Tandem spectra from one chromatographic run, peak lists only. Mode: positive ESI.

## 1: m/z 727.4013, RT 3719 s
710.312: 100 | 351.344: 96 | 353.366: 63 | 352.376: 33 | 340.030: 16 | 342.140: 16 | 341.075: 8 | 708.604: 6 | 667.770: 5 | 668.622: 5 | 602.687: 4 | 586.724: 4 | 683.784: 3

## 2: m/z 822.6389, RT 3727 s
183.958: 100 | 763.638: 24 | 762.651: 12 | 639.656: 3 | 681.622: 3

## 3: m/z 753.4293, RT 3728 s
709.615: 100 | 628.628: 70 | 710.622: 56 | 392.339: 55 | 393.331: 39 | 629.650: 31 | 735.677: 17 | 414.318: 15 | 361.321: 13 | 362.387: 12 | 612.741: 10 | 734.641: 9 | 364.409: 9 | 694.637: 7 | 390.421: 6 | 611.669: 5 | 627.632: 5 | 365.319: 5 | 606.737: 4 | 164.043: 4 | 693.657: 4 | 589.744: 4

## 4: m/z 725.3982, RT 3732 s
351.342: 100 | 708.381: 34 | 333.342: 25 | 339.999: 20 | 707.623: 8

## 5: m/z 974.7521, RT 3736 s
266.990: 100 | 184.074: 85 | 224.980: 16 | 265.989: 11 | 617.066: 6 | 91.925: 6 | 369.909: 5 | 282.990: 5 | 462.204: 5 | 713.440: 5 | 920.834: 5 | 186.144: 5 | 453.121: 5 | 805.208: 5 | 583.922: 5 | 276.104: 5 | 389.866: 4 | 494.838: 4 | 276.122: 4

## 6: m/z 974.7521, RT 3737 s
956.851: 100 | 632.758: 76 | 650.755: 11 | 794.770: 6 | 812.857: 3 | 614.675: 2 | 957.523: 2

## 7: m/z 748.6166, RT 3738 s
184.032: 100 | 185.008: 22 | 607.683: 21 | 186.008: 7 | 624.710: 4 | 364.415: 4

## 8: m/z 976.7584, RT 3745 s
958.798: 100 | 634.761: 35 | 633.691: 24 | 632.611: 10 | 652.716: 8 | 796.575: 5 | 794.827: 2

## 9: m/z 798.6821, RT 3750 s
184.037: 100 | 657.710: 63 | 780.722: 38 | 739.629: 21 | 185.007: 13 | 618.791: 9 | 738.669: 7 | 755.726: 7 | 656.741: 6 | 754.721: 5 | 186.002: 4 | 591.731: 3 | 636.768: 2 | 615.695: 2

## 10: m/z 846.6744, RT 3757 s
661.729: 100 | 787.703: 28 | 788.729: 10 | 184.066: 8 | 786.846: 5 | 705.762: 3 | 828.768: 3

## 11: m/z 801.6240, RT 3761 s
660.711: 100 | 184.012: 25 | 659.839: 13 | 185.014: 3 | 783.762: 3 | 782.801: 2

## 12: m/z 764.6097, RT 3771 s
184.074: 100 | 185.077: 23 | 294.316: 21 | 186.078: 9 | 125.000: 3

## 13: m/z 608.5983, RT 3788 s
590.738: 100 | 591.748: 62 | 552.469: 58 | 551.488: 16 | 548.751: 8 | 562.748: 7 | 550.719: 7 | 592.572: 5 | 573.799: 4 | 496.500: 4 | 281.273: 4 | 566.797: 3 | 553.539: 3 | 309.372: 3 | 572.737: 3 | 534.764: 2 | 563.682: 2 | 357.147: 2 | 204.104: 2 | 521.506: 2

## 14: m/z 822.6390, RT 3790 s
184.022: 100 | 763.715: 49 | 762.736: 21 | 779.755: 9 | 681.735: 6 | 639.805: 5 | 554.475: 4

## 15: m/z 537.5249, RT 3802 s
281.218: 100 | 297.368: 44 | 225.222: 37 | 263.276: 32 | 155.031: 23 | 239.171: 21 | 141.041: 17 | 169.186: 16 | 127.051: 14 | 99.042: 12 | 113.111: 10 | 520.304: 10 | 183.109: 9 | 257.314: 7 | 123.084: 6 | 282.192: 6 | 504.254: 6 | 151.110: 6 | 137.020: 5 | 477.531: 4 | 125.091: 3 | 518.627: 3

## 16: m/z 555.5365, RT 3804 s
537.519: 100 | 201.013: 34 | 538.559: 12 | 313.263: 11 | 173.038: 11 | 546.980: 5 | 202.144: 4 | 219.147: 4 | 539.570: 3 | 497.420: 3 | 520.628: 2 | 499.331: 2

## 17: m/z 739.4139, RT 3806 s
365.452: 100 | 370.440: 73 | 347.427: 49 | 721.849: 37 | 722.486: 30 | 340.122: 26 | 608.844: 21 | 720.984: 13 | 615.762: 13 | 679.617: 11 | 378.464: 10 | 681.662: 9 | 641.733: 8 | 695.556: 7 | 680.712: 7 | 598.687: 6 | 594.515: 6 | 614.640: 6 | 379.461: 6 | 427.313: 5 | 294.352: 5 | 729.774: 5

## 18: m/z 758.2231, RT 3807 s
184.074: 100 | 299.063: 81 | 281.052: 81 | 359.030: 64 | 149.045: 60 | 341.019: 58 | 415.038: 57 | 355.071: 47 | 221.085: 45 | 225.044: 30 | 239.096: 19 | 344.978: 19 | 429.090: 17 | 285.010: 14 | 167.056: 11 | 147.066: 9 | 326.967: 8 | 475.006: 7 | 503.109: 5 | 207.033: 5 | 400.986: 4 | 267.000: 4

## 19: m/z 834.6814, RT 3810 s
834.682: 100 | 652.603: 10 | 776.596: 3 | 146.982: 1 | 184.074: 1

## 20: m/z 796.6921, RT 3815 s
615.753: 100 | 264.317: 48 | 265.281: 35 | 633.743: 30 | 616.709: 30 | 614.852: 19 | 617.727: 17 | 634.733: 8 | 184.041: 6 | 632.760: 5 | 618.748: 5 | 603.762: 4 | 266.279: 3 | 614.208: 2 | 736.710: 2

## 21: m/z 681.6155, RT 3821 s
663.723: 100 | 664.656: 14 | 576.563: 14 | 625.502: 13 | 623.627: 11 | 645.728: 9 | 383.409: 9 | 384.366: 8 | 341.356: 7 | 408.412: 6 | 673.379: 5 | 672.453: 4 | 621.518: 4 | 339.368: 4 | 380.316: 3 | 382.388: 3 | 605.746: 3 | 537.541: 3 | 548.631: 3 | 240.006: 3 | 535.634: 3 | 550.673: 3

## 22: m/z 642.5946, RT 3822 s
624.639: 100 | 264.229: 37 | 625.709: 30 | 262.226: 23 | 607.661: 21 | 342.398: 9 | 276.292: 8 | 612.648: 8 | 369.322: 8 | 383.435: 8 | 341.365: 7 | 537.567: 7 | 292.333: 7 | 343.406: 6 | 397.325: 4 | 525.676: 4 | 355.366: 4 | 606.675: 3 | 422.498: 3 | 596.576: 2 | 495.445: 2 | 584.012: 2

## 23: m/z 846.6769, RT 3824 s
661.746: 100 | 787.677: 76 | 183.994: 24 | 837.495: 23 | 788.743: 7 | 630.751: 6 | 838.315: 5 | 531.162: 5 | 808.406: 4 | 786.815: 4 | 631.806: 4 | 705.515: 4 | 666.745: 4 | 550.398: 4 | 829.072: 4 | 663.789: 3 | 816.912: 3 | 755.249: 3 | 532.120: 3 | 660.858: 2 | 807.666: 2

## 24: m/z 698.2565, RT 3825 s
221.085: 100 | 225.044: 74 | 149.045: 53 | 239.096: 42 | 281.052: 37 | 299.063: 36 | 295.104: 36 | 369.123: 16 | 207.033: 12 | 355.071: 10 | 167.056: 9 | 147.066: 8 | 313.115: 5 | 209.012: 4 | 227.023: 3 | 285.010: 2

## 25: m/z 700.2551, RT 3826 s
221.085: 100 | 225.044: 79 | 149.045: 68 | 239.096: 40 | 223.081: 31 | 281.052: 30 | 222.085: 28 | 299.063: 27 | 295.104: 26 | 227.040: 23 | 226.044: 19 | 301.060: 17 | 283.049: 17 | 297.102: 14 | 241.092: 13 | 167.056: 13 | 282.052: 12 | 240.096: 12 | 207.033: 11 | 151.042: 11 | 300.063: 11 | 147.066: 10

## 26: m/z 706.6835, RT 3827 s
648.700: 100 | 184.042: 80 | 630.786: 77 | 580.591: 23 | 565.674: 19 | 688.789: 14 | 579.551: 10 | 689.724: 5 | 185.121: 3 | 650.545: 3 | 649.621: 3 | 393.315: 3 | 661.848: 2 | 688.124: 2 | 454.356: 2 | 601.660: 2 | 351.383: 2

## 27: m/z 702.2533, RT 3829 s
221.085: 100 | 223.082: 87 | 225.044: 76 | 149.045: 71 | 227.040: 67 | 222.085: 49 | 151.042: 41 | 301.060: 40 | 239.095: 39 | 297.101: 37 | 226.043: 37 | 241.092: 36 | 283.049: 34 | 299.062: 23 | 281.052: 22 | 240.096: 19 | 282.052: 18 | 295.104: 18 | 150.044: 16 | 224.083: 16 | 300.063: 16 | 371.120: 15

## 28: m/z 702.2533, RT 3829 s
685.236: 100 | 371.195: 65 | 297.134: 60 | 223.092: 46 | 221.063: 36 | 295.111: 34 | 373.179: 30 | 296.150: 30 | 222.093: 27 | 370.168: 26 | 372.209: 25 | 369.180: 24 | 298.102: 21 | 299.091: 19 | 445.262: 15 | 225.075: 13 | 447.161: 11 | 224.085: 11 | 283.229: 9 | 239.090: 9 | 683.865: 9 | 208.998: 8

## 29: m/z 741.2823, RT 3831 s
681.615: 100 | 682.649: 74 | 371.457: 49 | 723.852: 32 | 732.685: 31 | 600.753: 17 | 556.560: 13 | 266.266: 10 | 439.461: 9 | 684.648: 9 | 440.489: 9 | 615.850: 8 | 551.672: 8 | 609.524: 7 | 456.498: 7 | 552.795: 7 | 586.735: 6 | 610.901: 6 | 714.954: 6 | 664.820: 6 | 680.262: 6 | 625.649: 6

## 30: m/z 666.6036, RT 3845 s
631.684: 100 | 341.347: 96 | 365.324: 57 | 649.670: 37 | 648.719: 26 | 610.522: 8 | 631.061: 7 | 359.428: 3 | 367.429: 3 | 542.669: 3 | 339.388: 2 | 609.600: 2

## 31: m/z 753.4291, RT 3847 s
379.356: 100 | 361.373: 37 | 339.999: 23 | 736.433: 21 | 735.820: 7 | 628.674: 5 | 392.292: 3 | 393.311: 2 | 697.677: 2 | 734.708: 2

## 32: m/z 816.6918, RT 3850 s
184.074: 100 | 185.078: 23 | 186.078: 13 | 125.000: 9 | 98.984: 3

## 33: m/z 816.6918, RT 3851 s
184.008: 100 | 184.993: 30 | 798.805: 24 | 185.999: 15 | 757.635: 10 | 654.796: 10 | 675.727: 5 | 631.779: 4 | 653.947: 3

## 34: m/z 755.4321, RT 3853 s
379.425: 100 | 381.469: 71 | 380.434: 66 | 738.574: 58 | 342.018: 24 | 363.435: 19 | 737.944: 18 | 340.061: 15 | 736.978: 12 | 341.125: 7 | 696.681: 6 | 695.701: 4 | 711.772: 4 | 736.037: 3 | 614.675: 3

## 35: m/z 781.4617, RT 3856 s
737.665: 100 | 721.604: 67 | 392.352: 62 | 738.742: 56 | 722.642: 45 | 393.374: 27 | 389.367: 22 | 763.703: 15 | 597.550: 14 | 390.384: 13 | 640.697: 13 | 420.475: 12 | 762.734: 12 | 184.038: 11 | 639.686: 10 | 656.739: 7 | 421.471: 6 | 657.781: 5 | 598.653: 5 | 391.446: 4 | 414.417: 4 | 442.450: 3

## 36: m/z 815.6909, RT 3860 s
183.996: 100 | 184.998: 20 | 797.777: 18 | 185.988: 6

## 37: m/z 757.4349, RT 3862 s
697.641: 100 | 698.648: 55 | 739.824: 20 | 740.610: 17 | 738.749: 16 | 380.665: 12 | 379.446: 10 | 184.048: 10 | 625.828: 7 | 616.757: 7 | 382.460: 6 | 640.881: 6 | 574.739: 6 | 615.962: 5 | 573.712: 5 | 383.425: 5 | 713.822: 5 | 626.762: 5 | 551.685: 4 | 696.868: 4 | 633.652: 4 | 281.103: 3

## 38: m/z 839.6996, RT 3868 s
183.973: 100 | 780.652: 28 | 821.735: 24 | 779.697: 12 | 792.599: 9 | 762.590: 4 | 698.639: 3 | 184.797: 2

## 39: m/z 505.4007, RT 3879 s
487.555: 100 | 488.470: 15 | 447.434: 15 | 193.195: 11 | 469.506: 11 | 417.441: 6 | 151.181: 6 | 445.428: 6 | 449.533: 5 | 137.133: 4 | 455.840: 4 | 473.687: 4 | 165.111: 4 | 440.656: 3 | 496.297: 3 | 127.106: 3 | 429.658: 3 | 489.474: 2 | 360.699: 2 | 179.055: 2 | 308.298: 2 | 309.305: 2

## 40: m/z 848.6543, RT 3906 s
183.955: 100 | 789.629: 56 | 668.719: 27 | 663.653: 26 | 788.646: 10 | 686.729: 8 | 707.754: 8 | 665.688: 6 | 552.440: 6 | 292.281: 5 | 830.697: 5 | 670.809: 4 | 805.660: 4 | 264.232: 4 | 662.745: 3 | 831.822: 3 | 790.782: 3 | 839.862: 2 | 538.564: 2 | 488.340: 2

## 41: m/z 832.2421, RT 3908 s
355.071: 100 | 221.085: 43 | 299.063: 40 | 281.052: 39 | 149.045: 32 | 415.038: 25 | 285.010: 23 | 359.030: 23 | 341.019: 21 | 225.044: 19 | 239.096: 18 | 184.074: 13 | 400.986: 11 | 344.978: 9 | 429.090: 6 | 167.056: 6 | 267.000: 6 | 418.997: 5 | 326.967: 4 | 147.066: 4 | 207.033: 3 | 489.057: 2

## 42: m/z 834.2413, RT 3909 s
355.071: 100 | 357.068: 68 | 356.071: 52 | 221.085: 45 | 281.052: 34 | 184.074: 33 | 299.062: 32 | 149.045: 29 | 417.036: 20 | 415.038: 18 | 239.096: 17 | 225.043: 16 | 301.060: 15 | 359.030: 14 | 283.049: 13 | 300.063: 12 | 341.018: 12 | 416.038: 12 | 282.052: 12 | 222.085: 11 | 285.010: 11 | 361.028: 10

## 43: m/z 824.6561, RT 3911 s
183.992: 100 | 643.752: 39 | 781.650: 34 | 765.667: 27 | 644.745: 21 | 683.703: 19 | 292.265: 12 | 661.744: 12 | 293.269: 10 | 264.260: 9 | 642.781: 8 | 662.792: 6 | 645.757: 6 | 265.269: 6 | 641.674: 5 | 764.872: 5 | 646.777: 3 | 660.744: 2 | 701.737: 2 | 806.808: 2

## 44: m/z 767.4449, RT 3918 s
393.389: 100 | 375.395: 40 | 626.592: 32 | 749.842: 28 | 707.617: 27 | 339.985: 18 | 750.559: 15 | 708.638: 13 | 748.984: 10 | 669.688: 8 | 184.007: 8 | 711.590: 7 | 724.653: 4 | 710.601: 4 | 723.620: 4 | 642.723: 3 | 586.790: 3 | 379.219: 2 | 291.299: 2

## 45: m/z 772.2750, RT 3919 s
184.074: 100 | 221.085: 78 | 225.044: 52 | 149.045: 38 | 239.096: 32 | 281.052: 26 | 299.063: 25 | 295.104: 21 | 355.071: 10 | 207.033: 9 | 369.123: 9 | 167.056: 6 | 147.066: 5 | 209.012: 3 | 313.114: 3 | 125.000: 2

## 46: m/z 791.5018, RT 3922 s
183.973: 100 | 435.517: 34 | 606.708: 33 | 184.984: 24 | 417.419: 17 | 186.059: 12 | 321.975: 7 | 773.750: 7 | 772.834: 7 | 774.570: 6 | 666.725: 5 | 667.661: 4 | 605.689: 3 | 650.710: 3 | 731.659: 3 | 732.600: 2

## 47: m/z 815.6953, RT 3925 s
184.039: 100 | 797.843: 18 | 185.025: 14 | 186.033: 4

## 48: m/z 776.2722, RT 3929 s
184.074: 100 | 652.602: 19 | 185.078: 13

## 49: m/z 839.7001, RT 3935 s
184.006: 100 | 780.735: 34 | 821.778: 28 | 792.689: 10 | 779.676: 8 | 762.723: 5 | 184.888: 3 | 656.871: 2 | 654.714: 2

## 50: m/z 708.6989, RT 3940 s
650.605: 100 | 632.669: 85 | 663.450: 35 | 691.563: 17 | 409.452: 15 | 652.633: 9 | 633.310: 5 | 651.459: 5 | 603.722: 5 | 184.079: 4 | 690.475: 4 | 411.421: 3 | 653.612: 3 | 585.797: 2 | 673.988: 2 | 575.613: 2

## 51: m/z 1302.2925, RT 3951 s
726.608: 100 | 1062.712: 81 | 761.832: 70 | 1208.220: 58 | 1129.819: 57 | 748.599: 53 | 750.839: 51 | 1032.764: 49 | 928.822: 44 | 1174.290: 44 | 965.959: 40 | 944.061: 39 | 666.887: 36 | 1003.954: 36 | 1024.451: 33 | 915.870: 32 | 835.959: 31 | 925.571: 28 | 693.518: 27 | 1216.126: 26 | 1284.344: 26 | 1285.063: 25

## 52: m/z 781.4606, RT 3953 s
407.424: 100 | 389.415: 45 | 764.253: 22 | 340.015: 17 | 640.711: 5 | 721.629: 4 | 639.736: 3 | 722.661: 3 | 762.655: 2

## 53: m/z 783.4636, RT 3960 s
409.464: 100 | 408.473: 95 | 389.418: 55 | 723.598: 51 | 766.590: 47 | 390.469: 46 | 765.593: 43 | 724.694: 30 | 340.016: 20 | 342.085: 18 | 341.144: 17 | 184.024: 7 | 599.631: 6 | 600.720: 6 | 305.333: 5 | 764.129: 4 | 293.284: 4 | 406.215: 3 | 279.211: 3

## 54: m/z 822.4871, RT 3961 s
184.000: 100 | 763.680: 54 | 762.748: 14 | 642.838: 5 | 639.678: 5 | 526.491: 5 | 462.508: 4 | 804.716: 4 | 681.897: 3 | 554.488: 3 | 779.807: 2 | 264.290: 2

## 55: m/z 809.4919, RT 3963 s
184.074: 100 | 626.585: 72 | 146.982: 39 | 125.000: 6 | 750.579: 6 | 185.077: 6 | 586.594: 5 | 603.535: 3 | 264.269: 2 | 625.517: 2

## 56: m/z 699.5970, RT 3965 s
429.320: 100 | 681.646: 52 | 357.329: 48 | 375.254: 15 | 680.696: 7 | 641.793: 7 | 269.326: 5 | 682.588: 4 | 447.299: 3 | 411.366: 3 | 295.125: 3 | 643.756: 2 | 475.411: 2 | 181.133: 2

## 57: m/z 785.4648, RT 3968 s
725.621: 100 | 184.011: 87 | 726.625: 52 | 767.881: 25 | 392.379: 16 | 601.634: 11 | 768.640: 9 | 766.810: 9 | 724.550: 8 | 644.644: 8 | 390.352: 8 | 602.718: 8 | 579.787: 5 | 185.077: 5 | 727.841: 5 | 408.483: 5 | 661.747: 5 | 668.901: 4 | 342.118: 3 | 741.717: 2

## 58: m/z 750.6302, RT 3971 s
184.074: 100 | 185.077: 24 | 626.585: 14 | 186.078: 9 | 146.982: 3 | 125.000: 3

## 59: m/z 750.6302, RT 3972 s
183.980: 100 | 184.944: 30 | 626.670: 28 | 185.979: 9 | 364.289: 5 | 390.341: 5 | 732.479: 4

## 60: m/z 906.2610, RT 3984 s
355.071: 100 | 359.029: 76 | 341.019: 71 | 221.085: 67 | 149.045: 48 | 281.052: 46 | 299.063: 43 | 225.044: 43 | 285.010: 34 | 239.096: 28 | 429.090: 28 | 415.038: 19 | 400.986: 18 | 344.977: 10 | 267.000: 10 | 167.056: 9 | 418.996: 8 | 184.074: 8 | 207.033: 8 | 147.066: 6 | 475.004: 6 | 295.104: 4

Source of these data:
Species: Homo sapiens
Instrument: LTQ Orbitrap Velos
Treatment: icMERS-CoV infection
Time: 48 h
Material: primary lung fibroblasts
Method: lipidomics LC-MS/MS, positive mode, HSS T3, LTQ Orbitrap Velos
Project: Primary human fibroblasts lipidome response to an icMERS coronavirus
